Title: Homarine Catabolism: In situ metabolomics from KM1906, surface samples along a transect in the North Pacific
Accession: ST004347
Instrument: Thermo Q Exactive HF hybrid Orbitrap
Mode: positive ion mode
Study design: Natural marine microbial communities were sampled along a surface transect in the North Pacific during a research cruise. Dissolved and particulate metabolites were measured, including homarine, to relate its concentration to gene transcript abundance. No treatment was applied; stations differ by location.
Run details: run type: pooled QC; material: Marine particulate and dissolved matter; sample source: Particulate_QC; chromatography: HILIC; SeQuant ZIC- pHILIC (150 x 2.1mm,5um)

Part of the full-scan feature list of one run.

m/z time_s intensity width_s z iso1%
260.186 112 5.0e4 12 - -
304.212 112 4.6e4 24 - -
208.170 112 4.1e4 47 - -
234.185 112 3.8e4 103 - -
205.086 112 3.3e4 11 - -
352.166 112 3.0e4 9 - -
223.154 112 3.0e4 16 - -
139.075 112 2.7e4 27 - -
173.117 112 2.5e4 9 - -
227.299 112 2.5e4 15 - -
139.050 112 2.4e4 11 - -
241.118 113 1.9e5 9 - -
371.228 113 9.5e4 9 - -
185.173 113 6.0e4 17 - -
117.091 113 4.1e4 10 - -
134.090 113 3.4e4 6 - -
417.271 113 3.2e4 9 - -
82.053 113 3.2e4 25 - -
232.155 113 2.9e4 13 - -
133.105 113 2.9e4 68 - -
215.128 113 2.9e4 11 - -
218.212 113 2.8e4 30 - -
374.218 113 2.7e4 15 - -
292.212 113 2.7e4 7 - -
99.045 113 2.4e4 7 - -
194.154 114 7.9e4 15 - -
162.092 114 3.9e4 9 - -
334.223 114 3.8e4 17 - -
288.181 114 3.6e4 20 - -
334.179 114 3.0e4 7 - -
93.045 114 2.9e4 22 - -
122.060 114 2.9e4 24 - -
416.286 114 2.8e4 6 - -
104.037 114 2.3e4 7 - -
272.186 115 8.7e4 17 - -
253.153 115 3.9e4 7 - -
262.144 115 3.7e4 36 - -
154.123 115 3.0e4 9 - -
273.127 115 2.7e4 22 - -
302.196 116 1.5e5 11 - -
294.952 116 4.2e4 32 - -
218.175 116 3.6e4 12 - -
243.207 116 3.5e4 28 - -
458.298 116 3.1e4 10 - -
324.191 116 2.9e4 17 - -
372.260 116 2.8e4 7 - -
336.192 117 5.8e4 14 - -
141.091 117 3.9e4 48 - -
357.968 117 3.0e4 27 - -
187.144 117 3.0e4 15 - -
170.027 117 2.9e4 7 - -
181.086 117 2.6e4 9 - -
227.201 117 2.5e4 23 - -
275.233 118 8.5e4 8 - -
128.107 118 3.6e4 42 - -
152.107 118 3.4e4 9 - -
144.077 118 2.7e4 16 - -
212.165 119 2.1e5 8 1 17
230.175 119 1.4e5 9 - -
332.218 119 1.1e5 15 - -
202.098 119 5.1e4 7 - -
336.202 119 3.7e4 24 - -
248.222 119 3.6e4 8 - -
328.233 119 3.4e4 7 - -
340.349 119 3.4e4 31 - -
209.139 119 2.6e4 5 - -
125.060 119 2.5e4 7 - -
416.229 119 2.5e4 11 - -
158.137 119 2.5e4 20 - -
493.328 119 2.5e4 22 - -
125.082 119 2.4e4 11 - -
192.160 120 1.1e5 9 - -
318.181 120 7.3e4 13 - -
143.107 120 7.2e4 13 - -
328.223 120 5.9e4 13 - -
396.802 120 5.4e4 20 - -
179.128 120 3.8e4 9 - -
407.229 120 3.6e4 22 - -
154.086 120 3.1e4 17 - -
251.985 120 3.0e4 25 - -
490.287 120 2.9e4 7 - -
213.160 120 2.7e4 16 - -
174.149 121 4.7e4 10 - -
261.121 121 3.0e4 16 - -
167.107 122 8.9e4 25 - -
248.186 122 6.0e4 8 - -
344.207 122 6.0e4 12 - -
316.176 122 4.3e4 19 - -
228.160 122 3.4e4 9 - -
151.092 122 3.2e4 5 - -
124.112 122 2.8e4 16 - -
306.191 122 2.5e4 12 - -
85.065 122 2.3e4 12 - -
400.888 122 2.3e4 13 - -
123.092 123 1.4e5 14 - -
373.245 123 9.6e4 20 - -
166.134 123 8.5e4 12 - -
180.102 123 8.3e4 10 - -
281.099 123 7.2e4 10 - -
284.207 123 6.2e4 7 - -
403.255 123 5.7e4 22 - -
185.117 123 5.3e4 29 - -
374.239 123 3.1e4 5 - -
414.285 123 3.0e4 18 - -
135.117 123 2.9e4 19 - -
438.379 123 2.5e4 18 - -
359.206 123 2.3e4 18 - -
343.296 124 1.1e5 29 - -
307.118 124 1.1e5 8 1 23
343.154 124 4.6e4 22 - -
173.129 124 3.7e4 22 - -
117.111 124 3.0e4 37 - -
399.395 124 2.7e4 6 - -
249.127 126 1.9e5 11 - -
230.140 126 9.3e4 133 - -
288.192 126 6.7e4 21 - -
393.213 126 4.1e4 16 - -
397.304 126 4.0e4 17 - -
444.283 126 3.6e4 15 - -
99.092 126 3.3e4 16 - -
245.159 126 3.1e4 7 - -
284.295 126 2.7e4 27 - -
474.292 126 2.7e4 17 - -
152.128 127 9.9e4 7 - -
246.207 127 8.5e4 10 - -
453.344 127 6.7e4 14 - -
446.260 127 3.9e4 7 - -
117.091 127 3.7e4 9 - -
679.513 127 3.5e4 18 - -
154.123 127 2.9e4 11 - -
151.012 127 2.4e4 7 - -
117.103 128 3.4e4 19 - -
145.986 128 3.2e4 22 - -
313.996 128 2.9e4 28 - -
329.150 129 1.1e5 8 1 24
189.114 129 6.2e4 19 - -
403.173 129 5.8e4 7 - -
640.034 129 4.4e4 9 - -
205.191 129 4.4e4 6 - -
320.164 129 3.3e4 11 - -
127.076 129 3.1e4 31 - -
68.050 129 2.3e4 7 - -
226.144 129 1.6e5 11 - -
160.133 129 1.4e5 8 - -
240.181 129 1.4e5 6 - -
133.086 129 1.1e5 8 - -
355.935 129 9.2e4 112 - -
186.113 129 7.5e4 16 - -
177.112 129 7.2e4 8 - -
340.258 129 6.5e4 14 2 38
293.244 129 4.3e4 13 - -
196.108 129 3.7e4 9 - -
642.032 129 3.1e4 8 - -
623.008 129 2.9e4 8 - -
101.080 129 2.6e4 14 - -
210.029 129 2.4e4 12 - -
233.915 129 2.3e4 5 - -
198.149 130 1.6e5 6 - -
261.217 130 9.6e4 6 - -
152.144 130 2.4e4 6 - -
260.122 131 1.3e5 6 - -
216.160 131 1.0e5 7 - -
305.180 131 8.2e4 6 1 34
245.150 131 4.5e4 6 - -
288.290 131 4.3e4 30 - -
170.154 131 3.6e4 15 - -
317.149 131 2.9e4 7 - -
334.311 131 2.4e4 16 - -
263.139 132 1.0e5 10 - -
402.234 132 7.6e4 11 - -
304.166 132 7.1e4 9 - -
138.092 132 5.7e4 15 - -
570.255 132 4.4e4 6 - -
290.207 132 3.0e4 5 - -
124.076 132 2.8e4 12 - -
418.280 132 2.6e4 7 - -
425.267 132 2.5e4 10 - -
165.091 133 1.9e5 14 - -
181.026 133 1.4e5 6 - -
548.272 133 1.3e5 8 1 25
119.086 133 1.3e5 18 - -
147.081 133 1.1e5 22 - -
137.096 133 9.6e4 15 - -
593.330 133 7.3e4 8 - -
389.240 133 6.4e4 11 - -
198.053 133 5.1e4 5 - -
264.181 133 4.0e4 14 - -
199.133 133 3.5e4 4 - -
226.084 133 3.3e4 4 - -
255.133 133 3.3e4 20 - -
381.212 133 3.3e4 10 - -
550.096 133 3.1e4 6 - -
533.070 133 2.8e4 6 - -
138.066 133 2.6e4 13 - -
318.203 134 9.5e4 10 - -
243.088 134 3.2e4 4 - -
312.229 134 3.2e4 24 - -
285.120 134 3.0e4 4 - -
129.070 134 3.0e4 14 - -
249.096 134 2.7e4 4 - -
